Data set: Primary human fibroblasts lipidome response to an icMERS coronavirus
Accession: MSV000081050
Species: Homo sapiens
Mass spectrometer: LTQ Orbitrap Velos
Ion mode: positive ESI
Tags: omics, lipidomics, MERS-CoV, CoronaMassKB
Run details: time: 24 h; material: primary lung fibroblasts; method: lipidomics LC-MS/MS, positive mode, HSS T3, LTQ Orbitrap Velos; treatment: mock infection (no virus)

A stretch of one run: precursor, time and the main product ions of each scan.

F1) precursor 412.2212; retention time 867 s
257.0900 | 4; 313.1527 | 21; 328.1638 | 2; 355.1509 | 100; 356.1584 | 79; 369.2155 | 4; 412.2210 | 73.

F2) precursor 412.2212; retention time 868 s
306.1440 | 3; 313.1815 | 8; 349.4271 | 3; 355.2035 | 32; 356.2369 | 100; 357.2813 | 4; 369.3004 | 14; 394.4195 | 9; 395.3355 | 3; 403.7141 | 3.

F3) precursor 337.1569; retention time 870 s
123.1005 | 6; 151.1390 | 5; 195.1483 | 6; 235.1682 | 6; 249.2281 | 5; 251.2309 | 12; 263.2440 | 6; 277.2185 | 9; 281.1413 | 8; 291.2669 | 10; 292.2396 | 9; 295.2479 | 5; 301.2818 | 15; 319.3225 | 100.

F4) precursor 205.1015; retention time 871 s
109.0639 | 5; 121.0471 | 21; 146.9203 | 6; 149.0644 | 100; 161.1166 | 10; 163.1211 | 42; 163.9191 | 34; 177.0712 | 11; 199.0955 | 29; 200.1826 | 35.

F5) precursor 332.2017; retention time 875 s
193.0280 | 32; 219.1676 | 28; 244.1136 | 18; 247.0454 | 33; 254.1400 | 26; 255.2078 | 29; 274.3106 | 19; 276.1511 | 29; 287.1876 | 28; 290.2044 | 44; 296.1324 | 27; 297.1553 | 42; 314.3025 | 100; 315.2351 | 80.

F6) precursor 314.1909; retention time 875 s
91.0543 | 16; 128.9532 | 17; 147.8903 | 11; 177.0768 | 11; 202.9219 | 31; 228.8978 | 15; 240.9925 | 13; 255.7962 | 10; 255.8898 | 100; 273.8997 | 24; 296.2952 | 54.

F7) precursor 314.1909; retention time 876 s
91.0367 | 2; 219.1526 | 46; 236.1510 | 4; 254.2810 | 5; 269.2813 | 7; 273.2677 | 3; 282.2524 | 4; 286.1354 | 3; 296.3514 | 48; 297.2716 | 100; 298.2032 | 3.

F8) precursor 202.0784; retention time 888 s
142.1592 | 15; 146.1543 | 1; 184.2062 | 1; 202.0781 | 100.

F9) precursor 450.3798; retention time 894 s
144.9955 | 14; 217.1724 | 4; 289.1262 | 20; 361.2613 | 5; 432.1996 | 8; 433.3698 | 100.

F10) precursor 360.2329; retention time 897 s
117.0147 | 12; 147.1876 | 15; 149.0616 | 21; 175.1459 | 11; 281.2336 | 12; 286.2524 | 17; 300.3577 | 13; 301.0803 | 16; 304.1978 | 18; 330.7416 | 11; 332.2690 | 16; 340.2767 | 19; 342.2924 | 100; 343.3242 | 14.

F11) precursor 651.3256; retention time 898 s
337.1233 | 27; 359.2111 | 17; 393.3988 | 14; 491.5571 | 14; 508.1942 | 15; 511.2543 | 19; 563.5616 | 17; 566.2644 | 14; 577.4922 | 13; 591.4354 | 26; 593.4134 | 18; 606.6084 | 15; 633.2809 | 100; 642.8163 | 11.

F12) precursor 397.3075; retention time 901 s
207.0360 | 32; 208.0871 | 13; 231.1583 | 19; 267.2490 | 11; 271.2560 | 29; 275.2242 | 27; 286.8044 | 12; 303.3141 | 12; 337.1696 | 49; 339.3162 | 19; 352.2948 | 12; 365.2765 | 19; 379.4190 | 100; 380.4177 | 47.

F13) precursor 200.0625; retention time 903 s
199.0554 | 2; 199.1129 | 1; 199.1490 | 1; 199.1779 | 1; 200.0058 | 1; 200.0626 | 100; 200.1013 | 1; 200.1355 | 1; 200.1630 | 2; 200.2017 | 18; 200.2377 | 10.

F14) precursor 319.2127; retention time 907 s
149.0553 | 10; 151.1008 | 10; 169.1004 | 9; 179.0703 | 9; 197.0574 | 52; 207.1236 | 8; 235.2089 | 10; 258.9958 | 9; 261.1629 | 10; 263.2255 | 41; 273.2443 | 8; 283.2643 | 10; 301.2367 | 100; 302.3194 | 10.

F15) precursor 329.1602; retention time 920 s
98.9842 | 100; 128.9543 | 9; 135.0813 | 5; 149.0598 | 9; 174.9930 | 21; 176.9896 | 7; 187.1119 | 37; 209.0966 | 30; 226.8873 | 17; 245.1175 | 14; 268.2640 | 93; 269.1900 | 10; 293.9178 | 6; 301.7097 | 6.

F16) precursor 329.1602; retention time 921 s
156.9241 | 6; 187.1267 | 5; 209.0984 | 16; 213.0753 | 27; 217.0718 | 9; 245.0952 | 6; 250.9205 | 23; 252.9427 | 44; 268.2049 | 47; 269.0889 | 56; 273.0579 | 100; 287.2297 | 4; 311.2494 | 18; 312.1863 | 6.

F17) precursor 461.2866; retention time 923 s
93.8978 | 9; 128.9535 | 10; 140.1437 | 63; 159.1820 | 7; 240.1998 | 9; 268.9520 | 9; 299.7296 | 8; 310.3209 | 9; 321.2771 | 23; 347.2899 | 14; 348.2876 | 100; 349.2908 | 17; 379.7829 | 10; 388.3821 | 9.

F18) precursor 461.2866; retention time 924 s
140.1586 | 14; 321.3491 | 16; 348.3250 | 100; 349.3280 | 26; 374.3625 | 20; 376.2788 | 9; 401.2527 | 16; 403.2610 | 13; 405.2019 | 11; 408.4520 | 8; 419.0322 | 13; 434.5143 | 9; 443.3996 | 59; 444.4055 | 9.

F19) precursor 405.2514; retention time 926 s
135.0667 | 3; 219.1245 | 3; 291.1946 | 20; 303.1819 | 100; 321.1927 | 10; 375.2520 | 58; 405.2503 | 2.

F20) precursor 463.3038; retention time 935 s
128.9541 | 10; 145.9851 | 7; 145.9940 | 6; 174.9862 | 6; 188.7797 | 8; 231.2268 | 8; 303.1815 | 27; 353.7382 | 8; 375.2513 | 28; 446.8104 | 8; 463.3034 | 100.

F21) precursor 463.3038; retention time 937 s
164.9624 | 5; 370.9217 | 14; 376.3260 | 8; 383.3840 | 7; 401.3511 | 7; 403.1772 | 19; 404.4421 | 4; 405.2832 | 100; 407.3923 | 5; 431.1994 | 4; 445.4701 | 39; 446.2368 | 23; 454.8077 | 55; 455.4470 | 32.

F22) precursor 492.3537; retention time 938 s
215.1689 | 3; 292.0263 | 2; 363.7771 | 3; 380.3816 | 3; 392.8807 | 2; 405.3097 | 100; 405.9443 | 2; 418.3781 | 2; 447.3777 | 8; 451.2561 | 4; 475.2796 | 69; 483.8178 | 26; 484.5581 | 8.

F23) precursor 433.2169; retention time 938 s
98.9842 | 23; 105.0335 | 18; 115.0542 | 10; 193.1016 | 100; 208.9550 | 3; 210.9497 | 5; 388.2862 | 2.

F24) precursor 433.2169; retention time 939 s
104.9373 | 32; 193.1267 | 8; 247.2184 | 5; 309.1616 | 39; 311.2205 | 5; 313.2409 | 13; 320.9863 | 13; 322.8926 | 9; 340.3306 | 5; 373.2731 | 5; 375.1812 | 7; 415.3088 | 100; 416.2883 | 9; 424.6679 | 15.

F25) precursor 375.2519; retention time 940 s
207.1373 | 2; 255.2327 | 6; 256.2358 | 2; 259.1451 | 4; 274.1678 | 7; 291.1948 | 100; 318.1813 | 8; 332.2323 | 3; 375.2520 | 100.

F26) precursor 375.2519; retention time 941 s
232.1613 | 7; 255.2895 | 8; 259.1218 | 33; 274.1523 | 72; 291.1982 | 100; 292.2622 | 19; 317.2607 | 10; 318.3317 | 15; 319.3093 | 9; 330.3566 | 5; 331.3503 | 10; 333.3417 | 7; 357.3603 | 27; 358.4169 | 9.

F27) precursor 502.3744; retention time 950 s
359.2888 | 2; 361.2789 | 100; 484.3691 | 16; 485.3969 | 87.

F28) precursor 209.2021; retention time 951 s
95.0834 | 6; 99.0211 | 7; 133.0357 | 4; 135.0830 | 7; 139.1269 | 5; 149.1095 | 16; 151.0766 | 8; 153.0192 | 5; 165.1632 | 5; 166.9327 | 10; 168.1196 | 8; 173.0950 | 6; 191.1264 | 100; 193.0571 | 4.

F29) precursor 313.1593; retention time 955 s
91.0059 | 25; 149.0303 | 6; 193.1154 | 3; 207.1967 | 2; 217.1074 | 85; 235.1516 | 22; 253.2193 | 4; 257.2548 | 8; 267.1878 | 2; 281.2334 | 3; 295.1410 | 100.

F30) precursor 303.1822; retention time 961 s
89.0522 | 7; 107.0325 | 35; 149.1114 | 9; 201.1140 | 11; 219.2047 | 14; 221.1303 | 6; 225.2061 | 8; 229.1366 | 7; 243.1549 | 19; 245.1440 | 8; 247.2302 | 11; 257.2621 | 22; 267.2966 | 5; 285.3224 | 100.

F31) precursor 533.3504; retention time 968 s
195.1550 | 18; 371.4446 | 17; 448.0808 | 32; 455.7820 | 19; 473.4390 | 34; 475.4099 | 27; 477.4367 | 35; 488.5560 | 54; 498.1790 | 16; 501.8446 | 32; 515.5238 | 73; 516.4394 | 46; 522.5328 | 24; 525.1069 | 100.

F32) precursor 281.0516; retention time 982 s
95.1258 | 3; 111.1360 | 3; 121.1373 | 3; 123.1605 | 3; 135.1389 | 4; 151.1369 | 4; 165.1893 | 4; 211.2615 | 3; 223.2029 | 3; 235.2610 | 12; 245.2622 | 19; 253.3069 | 3; 263.2756 | 100; 264.2806 | 3.

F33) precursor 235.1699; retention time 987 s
97.1360 | 17; 109.1264 | 13; 111.1047 | 22; 118.0708 | 77; 137.1288 | 24; 151.1349 | 38; 165.1342 | 87; 173.1838 | 7; 175.1709 | 23; 178.1496 | 10; 189.1958 | 20; 193.1438 | 24; 194.0705 | 8; 217.1708 | 100.

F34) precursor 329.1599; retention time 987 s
98.9841 | 64; 104.0707 | 5; 133.1333 | 4; 174.9928 | 16; 176.9892 | 8; 187.1123 | 39; 197.7956 | 5; 203.0446 | 5; 209.0968 | 12; 226.8867 | 16; 247.9309 | 5; 251.1437 | 5; 268.2639 | 100; 269.1897 | 10.

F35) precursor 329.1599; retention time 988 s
175.0132 | 11; 183.1683 | 10; 187.1122 | 24; 207.1642 | 9; 209.1263 | 22; 245.2293 | 9; 251.0592 | 49; 252.9663 | 79; 255.3159 | 11; 268.2928 | 100; 269.1871 | 41; 273.1270 | 8; 301.2158 | 9; 311.2007 | 46.

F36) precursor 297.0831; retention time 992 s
123.1032 | 2; 137.1324 | 2; 141.0732 | 5; 179.1866 | 7; 181.1606 | 7; 191.1491 | 2; 193.1436 | 5; 205.1229 | 3; 219.1126 | 45; 219.9758 | 3; 261.2750 | 7; 279.2658 | 69; 281.1256 | 100.

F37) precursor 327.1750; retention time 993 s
70.0743 | 9; 140.1567 | 4; 151.1392 | 4; 169.0878 | 86; 175.0622 | 6; 177.1444 | 5; 205.1594 | 13; 207.1212 | 100; 225.2218 | 6; 231.1608 | 6; 249.0985 | 12; 251.0579 | 42; 267.2742 | 11; 309.2423 | 41.

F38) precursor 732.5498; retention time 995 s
126.8852 | 5; 133.0863 | 41; 133.9571 | 5; 158.0538 | 6; 177.1142 | 11; 178.9317 | 6; 184.0737 | 100; 261.8376 | 5; 262.9739 | 5; 303.1637 | 5; 337.8497 | 6; 581.2624 | 6; 609.3625 | 6; 681.1836 | 6.

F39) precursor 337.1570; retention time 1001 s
165.1745 | 6; 183.1303 | 5; 191.2332 | 5; 221.2135 | 7; 235.2770 | 5; 239.2781 | 9; 247.2617 | 4; 263.3323 | 8; 277.3047 | 8; 279.3182 | 7; 281.2985 | 13; 291.2452 | 7; 306.8423 | 7; 319.3392 | 100.

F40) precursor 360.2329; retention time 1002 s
166.0339 | 22; 246.1941 | 18; 275.0538 | 31; 289.9039 | 16; 299.3094 | 21; 300.3000 | 46; 302.2774 | 30; 315.2397 | 100; 316.3396 | 15; 325.6839 | 21; 329.3761 | 17; 342.3797 | 48; 343.1606 | 68; 344.0605 | 18.

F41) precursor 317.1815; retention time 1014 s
106.1096 | 6; 107.0320 | 4; 117.0149 | 89; 118.0101 | 100; 118.9927 | 28; 122.0210 | 9; 193.0883 | 6; 194.1421 | 16; 195.0945 | 26; 243.2112 | 4; 257.1886 | 10; 261.2115 | 5; 275.2014 | 5; 299.2966 | 30.

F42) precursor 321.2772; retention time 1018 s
123.0261 | 8; 151.0525 | 9; 199.0826 | 8; 209.0904 | 75; 210.1846 | 12; 219.2351 | 8; 261.2183 | 9; 265.3017 | 17; 275.2706 | 12; 277.2876 | 9; 278.9607 | 11; 285.2667 | 19; 291.7747 | 8; 303.1975 | 100.

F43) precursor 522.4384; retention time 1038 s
145.0350 | 12; 217.1804 | 6; 289.1373 | 25; 361.2734 | 5; 433.3367 | 8; 503.9612 | 5; 505.4171 | 100.

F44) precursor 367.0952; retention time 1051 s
165.1552 | 6; 227.1437 | 7; 245.2013 | 11; 293.2251 | 15; 307.3062 | 16; 309.0677 | 87; 311.3475 | 7; 313.2979 | 5; 321.3954 | 6; 331.3028 | 6; 340.1371 | 23; 348.7779 | 10; 349.4155 | 100; 350.3538 | 9.

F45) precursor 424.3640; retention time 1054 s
126.0304 | 4; 128.9539 | 7; 133.0861 | 100; 177.1123 | 16; 178.0487 | 4; 195.1238 | 8; 230.2470 | 11; 239.1494 | 32; 299.8373 | 5; 365.1951 | 19; 406.2337 | 10; 407.3414 | 12.

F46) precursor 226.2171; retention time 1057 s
100.1029 | 8; 123.1594 | 9; 138.0907 | 6; 152.1609 | 6; 152.9578 | 8; 154.0992 | 5; 166.1526 | 19; 167.1610 | 15; 168.2165 | 9; 184.1806 | 5; 190.1600 | 7; 199.2527 | 11; 208.1166 | 100; 209.2569 | 30.

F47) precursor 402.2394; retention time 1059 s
132.1161 | 8; 245.2823 | 8; 282.1920 | 9; 283.2424 | 66; 318.2336 | 57; 321.3103 | 11; 325.0569 | 12; 342.3532 | 11; 357.3177 | 31; 367.3445 | 22; 383.3371 | 28; 384.4505 | 100; 385.2918 | 65; 393.7140 | 12.

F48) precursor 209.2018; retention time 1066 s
99.0216 | 18; 100.1376 | 20; 113.0850 | 33; 134.0370 | 41; 147.1165 | 45; 149.0941 | 13; 163.1035 | 50; 165.0537 | 24; 165.8365 | 24; 167.1045 | 28; 173.0994 | 12; 179.1963 | 24; 181.0869 | 100; 192.1612 | 10.

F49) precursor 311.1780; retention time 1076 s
109.0890 | 32; 123.0879 | 30; 134.9780 | 51; 137.0813 | 19; 151.0920 | 71; 161.0514 | 25; 165.2120 | 23; 179.1875 | 19; 191.1266 | 16; 193.1584 | 18; 233.0735 | 55; 251.0859 | 18; 275.2236 | 68; 293.2920 | 100.

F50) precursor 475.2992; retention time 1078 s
111.1331 | 3; 128.9537 | 3; 158.1905 | 3; 174.1822 | 3; 188.9348 | 3; 190.8463 | 3; 239.1622 | 3; 251.0479 | 6; 307.1097 | 45; 362.2479 | 3; 363.1725 | 100; 410.9855 | 3; 419.2365 | 8; 457.3282 | 3.

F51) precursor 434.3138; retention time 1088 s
113.0447 | 17; 211.0775 | 17; 247.1685 | 18; 321.0401 | 24; 323.1362 | 49; 345.6859 | 16; 374.3042 | 23; 375.3491 | 30; 376.3304 | 48; 389.4159 | 39; 392.3278 | 18; 416.3482 | 100; 417.3420 | 41; 425.9624 | 19.

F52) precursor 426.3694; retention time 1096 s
239.2094 | 6; 323.3942 | 11; 326.8761 | 13; 341.0262 | 4; 342.2545 | 5; 350.2245 | 4; 366.1371 | 6; 367.0776 | 8; 368.4438 | 8; 381.3136 | 5; 382.3540 | 4; 408.3284 | 29; 409.3658 | 100; 417.9729 | 28.

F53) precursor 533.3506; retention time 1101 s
375.6734 | 42; 413.3303 | 19; 439.3344 | 30; 448.2498 | 30; 462.1924 | 27; 473.5410 | 69; 475.3388 | 78; 497.4369 | 25; 515.0013 | 29; 515.6545 | 79; 516.4664 | 44; 522.5587 | 27; 524.8904 | 100; 525.5261 | 27.

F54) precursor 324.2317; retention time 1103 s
198.2068 | 11; 212.1535 | 26; 240.1295 | 15; 241.1777 | 8; 264.2255 | 11; 268.2567 | 100; 269.3192 | 39; 277.3138 | 12; 279.2232 | 20; 281.1492 | 8; 282.2325 | 9; 288.3439 | 33; 306.2745 | 99; 307.2531 | 99.

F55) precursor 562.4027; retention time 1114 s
361.6785 | 19; 374.3389 | 25; 401.6509 | 47; 413.3913 | 24; 426.1536 | 20; 475.4297 | 23; 477.2648 | 22; 499.4572 | 17; 502.2717 | 45; 504.3631 | 20; 516.6879 | 20; 544.4941 | 73; 545.4931 | 100; 562.4031 | 19.

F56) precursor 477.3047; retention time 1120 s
364.2312 | 10; 365.3521 | 15; 397.4652 | 2; 417.4507 | 3; 419.2736 | 10; 420.3674 | 33; 421.3040 | 100; 434.2431 | 2; 458.5415 | 3; 459.4737 | 14; 460.4280 | 4; 469.3365 | 2.

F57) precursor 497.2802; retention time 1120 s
101.0693 | 6; 118.0067 | 6; 124.9054 | 6; 184.0737 | 73; 185.0774 | 24; 186.0776 | 16; 319.1239 | 5; 441.2170 | 28; 442.2210 | 70; 455.2038 | 8; 471.1387 | 6; 490.1851 | 7; 497.2815 | 100.

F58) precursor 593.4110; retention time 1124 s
311.2697 | 23; 340.0297 | 36; 391.4334 | 25; 399.1280 | 52; 408.8489 | 44; 501.3191 | 26; 508.6849 | 36; 533.3575 | 60; 535.4903 | 71; 543.4913 | 37; 548.4738 | 44; 575.5248 | 71; 576.4814 | 40; 585.0953 | 100.

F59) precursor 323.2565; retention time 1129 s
97.0250 | 10; 123.0685 | 9; 167.1407 | 11; 185.1703 | 6; 203.2251 | 7; 219.2025 | 9; 224.1974 | 7; 262.9754 | 6; 265.2296 | 8; 267.2286 | 6; 268.2221 | 32; 287.3441 | 19; 305.3372 | 100; 306.2906 | 10.

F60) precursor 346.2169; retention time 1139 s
197.0617 | 5; 207.1487 | 100; 223.1905 | 10; 233.1933 | 14; 262.2035 | 5; 276.2873 | 5; 286.2021 | 18; 288.1896 | 6; 302.0284 | 7; 310.3050 | 14; 311.2169 | 58; 312.3687 | 10; 328.4077 | 48; 329.3605 | 13.

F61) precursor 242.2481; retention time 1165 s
83.0636 | 16; 86.0861 | 21; 97.0138 | 18; 130.9663 | 25; 140.1838 | 14; 145.0414 | 23; 156.0109 | 15; 171.1980 | 9; 172.1940 | 22; 178.2052 | 7; 182.0188 | 20; 198.1321 | 17; 207.2054 | 9; 225.2002 | 100.

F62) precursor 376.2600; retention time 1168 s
187.1726 | 13; 206.2262 | 12; 220.2678 | 12; 232.1810 | 19; 293.3493 | 47; 302.2640 | 14; 316.3012 | 32; 317.3821 | 16; 341.2914 | 14; 345.3493 | 15; 348.3763 | 39; 357.2860 | 15; 358.3414 | 100; 359.2570 | 55.

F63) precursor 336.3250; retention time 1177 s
153.0842 | 3; 184.1386 | 3; 205.2573 | 4; 210.0702 | 5; 221.2487 | 4; 226.1776 | 5; 238.2495 | 4; 240.2679 | 6; 252.2974 | 6; 253.9954 | 3; 277.2568 | 3; 301.3216 | 33; 318.2719 | 13; 319.2834 | 100.

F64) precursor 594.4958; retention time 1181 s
145.0050 | 17; 183.9410 | 8; 217.2024 | 8; 289.1743 | 32; 361.2340 | 14; 433.4391 | 12; 505.4750 | 11; 534.2979 | 8; 535.4319 | 5; 564.8622 | 3; 575.8057 | 3; 576.8192 | 18; 577.5424 | 100; 586.0952 | 4.

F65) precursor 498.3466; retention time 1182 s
184.0024 | 12; 185.0396 | 7; 186.0692 | 4; 382.3753 | 2; 413.2518 | 2; 435.4278 | 4; 437.2764 | 27; 438.4376 | 2; 478.4784 | 5; 480.3973 | 100; 481.4542 | 14.

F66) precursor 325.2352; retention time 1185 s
123.1375 | 5; 165.1697 | 6; 203.1890 | 5; 247.2047 | 6; 265.1655 | 11; 267.2799 | 5; 269.3043 | 7; 279.3490 | 8; 283.2884 | 4; 284.3175 | 4; 289.3266 | 14; 293.2792 | 5; 307.3221 | 100; 308.2259 | 12.

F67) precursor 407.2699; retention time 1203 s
123.1601 | 5; 239.1684 | 23; 279.3289 | 5; 285.3055 | 15; 291.3263 | 6; 319.3925 | 7; 331.2552 | 8; 335.2946 | 16; 347.4195 | 27; 349.4193 | 39; 351.3661 | 9; 368.9871 | 10; 389.3821 | 100; 390.4096 | 18.

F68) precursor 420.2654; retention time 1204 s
234.2014 | 9; 276.2671 | 11; 294.1983 | 14; 313.1200 | 10; 359.0376 | 10; 360.4250 | 17; 361.1986 | 14; 362.0965 | 8; 377.9590 | 7; 388.3426 | 11; 401.4482 | 12; 402.3082 | 100; 403.3008 | 60; 412.2598 | 10.

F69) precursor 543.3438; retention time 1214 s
331.3360 | 8; 442.1836 | 7; 459.4293 | 12; 480.3227 | 15; 483.2838 | 37; 485.3589 | 63; 487.2311 | 7; 489.2915 | 10; 498.3207 | 15; 508.3820 | 34; 524.0305 | 10; 525.4893 | 59; 526.4227 | 100; 535.1790 | 22.

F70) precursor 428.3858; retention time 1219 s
185.0721 | 10; 242.2662 | 19; 270.3375 | 25; 318.9363 | 37; 341.0130 | 100; 351.2870 | 10; 359.1680 | 27; 365.3850 | 51; 368.2061 | 20; 371.1296 | 16; 383.4588 | 99; 410.4013 | 50; 411.4041 | 39; 419.7441 | 13.

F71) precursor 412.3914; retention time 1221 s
245.0919 | 8; 252.2991 | 9; 269.2787 | 9; 301.2767 | 15; 304.8400 | 17; 349.3715 | 29; 350.3132 | 12; 352.3629 | 33; 353.7628 | 16; 370.2727 | 23; 377.2651 | 20; 380.2987 | 13; 394.3818 | 71; 395.4305 | 100.

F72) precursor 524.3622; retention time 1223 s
184.0518 | 15; 185.1225 | 3; 186.1752 | 3; 439.5329 | 2; 450.3645 | 2; 463.3375 | 57; 464.4083 | 6; 489.5932 | 2; 506.4844 | 100; 507.5445 | 11.

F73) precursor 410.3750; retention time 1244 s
279.3272 | 2; 333.2903 | 2; 350.3688 | 100; 351.3150 | 2; 352.3836 | 31; 365.4223 | 5; 369.1357 | 7; 392.3916 | 23; 393.4605 | 16.

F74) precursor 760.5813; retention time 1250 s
184.0927 | 86; 285.2450 | 5; 309.2336 | 7; 431.5148 | 5; 452.6605 | 7; 504.2761 | 7; 505.3192 | 4; 522.5142 | 5; 547.4326 | 44; 575.7292 | 11; 606.7261 | 4; 655.6091 | 7; 742.5757 | 5; 743.6705 | 100.

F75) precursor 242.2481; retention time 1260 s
160.1775 | 6; 164.0789 | 12; 184.0632 | 11; 185.2286 | 3; 198.8002 | 4; 200.2323 | 18; 201.1652 | 6; 215.2701 | 4; 224.2109 | 100; 225.1961 | 14.

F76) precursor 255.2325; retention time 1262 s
92.9563 | 33; 95.0858 | 42; 97.1010 | 43; 105.0834 | 32; 111.1167 | 55; 123.1175 | 52; 149.1327 | 55; 219.2100 | 100; 237.2234 | 75.

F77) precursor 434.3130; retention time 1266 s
127.1513 | 19; 275.3240 | 13; 321.1402 | 32; 322.2791 | 16; 323.0106 | 25; 324.0774 | 12; 349.3147 | 23; 371.3591 | 17; 376.3250 | 27; 390.8804 | 14; 416.3505 | 100; 417.4235 | 32; 423.7660 | 12; 425.7757 | 21.

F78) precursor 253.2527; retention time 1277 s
83.1120 | 5; 97.1213 | 7; 109.1316 | 8; 111.1292 | 9; 123.1001 | 6; 151.1336 | 23; 157.1372 | 6; 177.0917 | 5; 193.1302 | 17; 195.0793 | 20; 207.2232 | 34; 211.0880 | 25; 223.2693 | 7; 235.1710 | 100.

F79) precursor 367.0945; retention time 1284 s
95.0860 | 39; 140.1427 | 37; 149.0601 | 70; 179.8041 | 32; 191.9952 | 31; 200.9668 | 31; 209.9449 | 33; 240.0755 | 29; 250.0336 | 31; 270.2095 | 30; 349.3094 | 100; 352.7897 | 26.

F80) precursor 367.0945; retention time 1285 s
151.0227 | 6; 160.0354 | 7; 207.0584 | 10; 251.1501 | 7; 267.3180 | 6; 283.1235 | 10; 297.2703 | 7; 307.2664 | 18; 309.0106 | 76; 311.3149 | 9; 331.2979 | 9; 335.3344 | 5; 340.1564 | 25; 349.3142 | 100.

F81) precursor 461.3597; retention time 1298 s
348.2558 | 9; 373.1300 | 9; 374.2776 | 15; 398.3230 | 8; 401.2979 | 33; 403.4437 | 10; 405.2990 | 7; 418.2261 | 100; 419.4546 | 22; 425.5013 | 10; 426.3234 | 9; 443.4509 | 97; 444.4326 | 19; 450.2559 | 8.

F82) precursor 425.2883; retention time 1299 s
226.2341 | 11; 243.2869 | 9; 293.3678 | 12; 295.1776 | 14; 296.1587 | 6; 303.3219 | 12; 307.1326 | 6; 321.3016 | 6; 322.2791 | 12; 341.0655 | 7; 365.3936 | 31; 389.4055 | 6; 407.3542 | 76; 408.4145 | 100.

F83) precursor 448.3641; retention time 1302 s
171.0506 | 100; 289.3149 | 4; 307.2354 | 4; 329.2553 | 4; 371.1661 | 12; 375.3198 | 4; 388.2170 | 8; 390.3342 | 4; 402.1616 | 4; 403.3093 | 53; 430.4379 | 33; 431.2621 | 18; 432.1855 | 8; 439.8236 | 8.

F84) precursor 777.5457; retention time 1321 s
177.1225 | 23; 265.2613 | 25; 313.2559 | 21; 584.0481 | 20; 592.7844 | 60; 604.0329 | 21; 650.1453 | 21; 656.9374 | 40; 719.7067 | 23; 733.0355 | 26; 747.3400 | 46; 759.5741 | 49; 760.5627 | 27; 769.2792 | 100.

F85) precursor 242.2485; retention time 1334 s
111.0896 | 6; 144.9953 | 14; 166.1367 | 14; 171.0097 | 7; 182.0482 | 19; 183.1268 | 29; 186.1493 | 21; 195.1910 | 7; 198.1356 | 16; 200.1790 | 33; 206.2589 | 5; 207.2456 | 7; 224.2531 | 100; 225.2392 | 11.

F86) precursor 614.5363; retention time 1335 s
140.1252 | 6; 363.4198 | 3; 415.3611 | 6; 461.5181 | 2; 475.5371 | 47; 501.5855 | 9; 502.5295 | 100; 503.5208 | 15; 542.6038 | 4; 596.4642 | 3; 597.5776 | 17; 599.6395 | 3; 606.5068 | 2.

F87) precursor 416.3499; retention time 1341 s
287.1782 | 7; 292.3280 | 7; 321.2748 | 8; 331.2559 | 7; 339.4050 | 8; 343.1860 | 11; 353.2789 | 10; 356.3070 | 7; 371.4521 | 22; 380.4699 | 16; 381.3556 | 9; 398.3726 | 50; 399.3381 | 100; 407.7629 | 10.

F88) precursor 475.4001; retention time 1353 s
209.0563 | 5; 321.2787 | 23; 363.2900 | 100; 364.2632 | 7; 403.4023 | 7; 419.2522 | 3; 457.3816 | 5; 460.4222 | 18; 461.4390 | 4.

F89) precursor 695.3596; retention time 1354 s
546.5999 | 34; 548.2640 | 25; 583.5361 | 32; 597.6880 | 36; 610.6000 | 28; 619.6072 | 26; 635.4673 | 24; 637.5754 | 29; 653.4229 | 25; 659.2908 | 100; 677.1509 | 68; 678.6527 | 37; 686.3494 | 56; 687.1183 | 68.

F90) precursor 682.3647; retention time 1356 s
393.0870 | 4; 525.1810 | 16; 581.2433 | 100; 637.3063 | 50.

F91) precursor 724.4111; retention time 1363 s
177.0620 | 22; 596.2803 | 20; 599.5944 | 25; 600.8668 | 19; 626.6684 | 46; 638.5435 | 26; 647.6167 | 35; 664.4164 | 24; 675.6368 | 100; 681.6180 | 18; 690.8271 | 39; 706.6221 | 40; 707.5243 | 27; 716.3130 | 57.
